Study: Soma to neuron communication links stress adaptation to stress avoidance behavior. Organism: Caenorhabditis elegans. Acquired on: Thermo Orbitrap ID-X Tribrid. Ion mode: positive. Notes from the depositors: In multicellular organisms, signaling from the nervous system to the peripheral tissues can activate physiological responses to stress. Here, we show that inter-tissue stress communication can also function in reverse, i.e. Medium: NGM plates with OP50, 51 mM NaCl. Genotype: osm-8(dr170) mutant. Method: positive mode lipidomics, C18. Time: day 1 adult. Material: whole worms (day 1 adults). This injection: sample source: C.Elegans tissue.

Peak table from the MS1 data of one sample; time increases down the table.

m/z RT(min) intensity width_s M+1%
798.637 15.68 3.1e5 9 59
430.280 15.68 1.7e5 105 -
665.511 15.68 1.2e5 6 -
969.711 15.71 4.9e5 8 61
677.511 15.71 4.1e5 8 48
852.647 15.71 2.2e5 9 61
466.301 15.71 1.7e5 75 -
304.212 15.71 1.4e5 219 -
700.587 15.73 4.8e5 8 50
831.694 15.73 1.9e5 6 -
330.227 15.73 1.7e5 210 -
363.221 15.73 1.5e5 205 -
1482.124 15.73 1.2e5 6 -
752.556 15.76 1.0e6 8 52
761.652 15.76 3.1e5 9 51
494.493 15.76 2.9e5 8 -
817.679 15.76 2.6e5 8 48
274.165 15.76 1.9e5 268 -
345.191 15.76 1.0e5 207 -
596.561 15.78 5.8e5 8 42
720.554 15.78 4.4e5 8 36
808.585 15.78 3.3e5 8 52
578.550 15.78 2.9e5 8 38
452.249 15.78 1.5e5 245 -
742.574 15.81 9.2e5 9 42
1492.131 15.81 7.0e5 6 92
768.551 15.81 5.9e5 9 48
686.593 15.81 2.0e5 8 37
791.627 15.81 1.8e5 9 71
1447.128 15.81 1.6e5 6 65
623.524 15.81 1.5e5 6 -
804.638 15.81 1.4e5 11 -
833.674 15.81 1.3e5 6 83
847.690 15.81 1.2e5 6 -
512.306 15.81 9.7e4 33 -
1463.124 15.84 2.9e5 6 -
738.541 15.84 2.0e5 8 -
663.517 15.84 1.5e5 9 -
798.597 15.84 1.0e5 14 -
658.561 15.86 3.0e5 9 48
641.535 15.86 1.5e5 8 -
253.180 15.86 1.3e5 202 -
791.664 15.89 4.5e5 9 34
784.585 15.89 2.8e5 12 60
844.689 15.89 1.6e5 8 -
648.556 15.91 2.5e5 14 40
271.190 15.91 1.0e5 234 -
628.587 15.94 7.6e5 6 32
760.621 15.94 3.8e5 9 48
901.737 15.94 1.1e5 6 -
828.647 15.96 2.9e5 14 -
610.540 15.96 1.6e5 8 -
742.656 15.99 9.0e5 8 49
636.556 15.99 9.0e5 9 44
664.587 15.99 1.5e5 9 -
641.511 15.99 1.5e5 8 -
796.585 16.01 4.1e5 6 52
766.573 16.01 2.7e5 8 -
740.640 16.01 9.8e4 8 -
511.508 16.04 6.4e5 6 -
304.175 16.04 2.1e5 294 -
598.541 16.04 1.3e5 11 -
835.690 16.06 6.7e5 9 51
774.593 16.06 1.5e5 9 -
831.703 16.09 6.9e5 9 54
712.645 16.09 3.7e5 8 37
740.557 16.09 2.2e5 12 -
772.621 16.11 8.6e5 8 48
691.584 16.11 6.7e5 6 46
756.707 16.11 4.7e5 6 47
776.616 16.11 4.4e5 8 53
825.645 16.11 2.5e5 12 55
624.593 16.11 2.0e5 6 -
364.197 16.11 1.4e5 151 -
394.243 16.11 1.4e5 53 -
770.723 16.11 1.4e5 6 -
433.254 16.11 1.3e5 76 -
864.647 16.14 3.7e5 8 55
1142.645 16.14 2.8e5 8 73
1434.123 16.14 1.7e5 6 -
1183.671 16.14 1.1e5 8 -
738.540 16.16 3.2e5 8 -
1170.676 16.16 2.4e5 11 82
778.571 16.16 1.7e5 9 -
426.270 16.16 1.1e5 38 -
548.306 16.16 9.8e4 99 -
390.285 16.19 1.4e5 85 -
444.259 16.19 1.0e5 225 -
784.585 16.22 2.5e5 6 -
615.497 16.22 2.3e5 6 -
840.648 16.22 2.2e5 11 52
686.572 16.22 2.0e5 8 -
404.228 16.22 1.8e5 190 -
701.583 16.22 1.3e5 6 -
421.262 16.22 1.1e5 193 -
741.554 16.24 9.9e5 8 -
434.275 16.24 2.6e5 88 -
743.552 16.24 2.4e5 6 -
794.566 16.24 2.2e5 9 55
753.588 16.24 1.8e5 8 -
414.285 16.24 1.1e5 85 -
382.243 16.24 9.8e4 155 -
734.569 16.27 1.0e6 8 46
686.629 16.27 4.5e5 8 -
658.562 16.27 2.1e5 9 -
951.701 16.27 1.6e5 6 58
818.671 16.29 6.0e5 8 58
704.559 16.29 4.0e5 8 -
857.671 16.29 1.8e5 8 -
450.270 16.29 1.7e5 233 -
768.591 16.29 1.6e5 8 57
758.605 16.29 1.5e5 6 -
788.580 16.29 9.8e4 6 -
800.653 16.32 2.8e5 8 54
790.632 16.32 1.7e5 8 -
339.141 16.32 1.2e5 68 -
320.170 16.32 1.0e5 180 -
319.195 16.32 1.0e5 173 -
633.616 16.34 9.9e5 6 37
766.571 16.34 8.8e5 8 49
662.572 16.34 6.8e5 8 38
1198.089 16.34 4.8e5 6 79
299.258 16.34 3.5e5 6 -
570.546 16.34 2.0e5 9 -
844.641 16.34 1.7e5 5 -
845.710 16.34 1.5e5 6 -
850.629 16.34 1.4e5 8 -
690.603 16.34 1.4e5 9 -
311.185 16.34 1.3e5 88 -
399.199 16.34 1.0e5 146 -
674.571 16.37 3.3e5 8 52
810.600 16.37 2.5e5 6 47
824.613 16.37 2.2e5 11 62
796.619 16.37 1.9e5 9 -
311.294 16.37 1.1e5 157 -
260.149 16.37 1.1e5 205 -
1436.141 16.39 6.0e5 6 82
860.685 16.39 2.3e5 6 -
761.616 16.39 1.5e5 9 -
740.556 16.42 7.9e5 8 50
770.686 16.49 1.0e6 6 54
822.600 16.49 5.7e5 6 57
784.702 16.49 3.2e5 6 -
770.651 16.49 2.1e5 6 -
438.349 16.49 1.0e5 106 -
316.248 16.49 9.7e4 46 -
705.564 16.52 9.3e5 8 54
726.624 16.52 3.4e5 6 -
683.582 16.52 3.3e5 6 -
511.508 16.52 3.1e5 6 -
586.541 16.52 2.7e5 6 -
730.540 16.52 2.2e5 9 -
580.566 16.52 2.1e5 9 -
1474.156 16.52 1.7e5 12 126
840.646 16.52 1.6e5 8 -
460.269 16.52 1.2e5 135 -
558.509 16.55 6.3e5 6 45
899.729 16.55 3.0e5 6 74
704.559 16.55 2.8e5 6 -
772.630 16.55 2.0e5 6 -
379.216 16.55 1.8e5 100 -
1490.153 16.55 1.5e5 6 143
297.170 16.55 1.2e5 29 -
327.180 16.55 1.2e5 137 -
410.238 16.55 1.1e5 129 -
396.223 16.55 1.0e5 201 -
426.233 16.55 1.0e5 113 -
831.694 16.57 4.9e5 9 48
632.559 16.57 3.5e5 9 47
668.630 16.57 3.0e5 6 -
790.632 16.57 2.9e5 8 53
788.628 16.57 2.8e5 6 -
1482.123 16.57 2.5e5 9 119
655.634 16.57 2.3e5 8 -
255.159 16.57 1.9e5 205 -
285.170 16.57 1.5e5 219 -
292.175 16.57 1.3e5 103 -
589.555 16.57 1.2e5 6 -
510.291 16.57 1.2e5 154 -
309.206 16.57 1.2e5 157 -
512.503 16.57 1.1e5 64 -
462.298 16.57 1.0e5 6 -
385.222 16.57 9.8e4 216 -
583.541 16.60 8.8e5 8 -
770.606 16.60 6.5e5 8 58
798.601 16.60 6.4e5 8 48
267.159 16.60 2.1e5 231 -
768.589 16.60 1.8e5 12 -
547.470 16.62 5.2e5 8 37
786.252 16.62 4.2e5 6 -
612.594 16.62 4.0e5 6 35
438.270 16.62 1.9e5 209 -
774.538 16.62 1.0e5 11 -
750.558 16.65 4.5e5 50 -
629.512 16.65 2.9e5 9 49
652.587 16.65 2.3e5 8 46
756.671 16.65 1.9e5 14 -
449.337 16.65 1.8e5 195 -
664.585 16.67 6.3e5 6 -
687.661 16.67 2.3e5 6 -
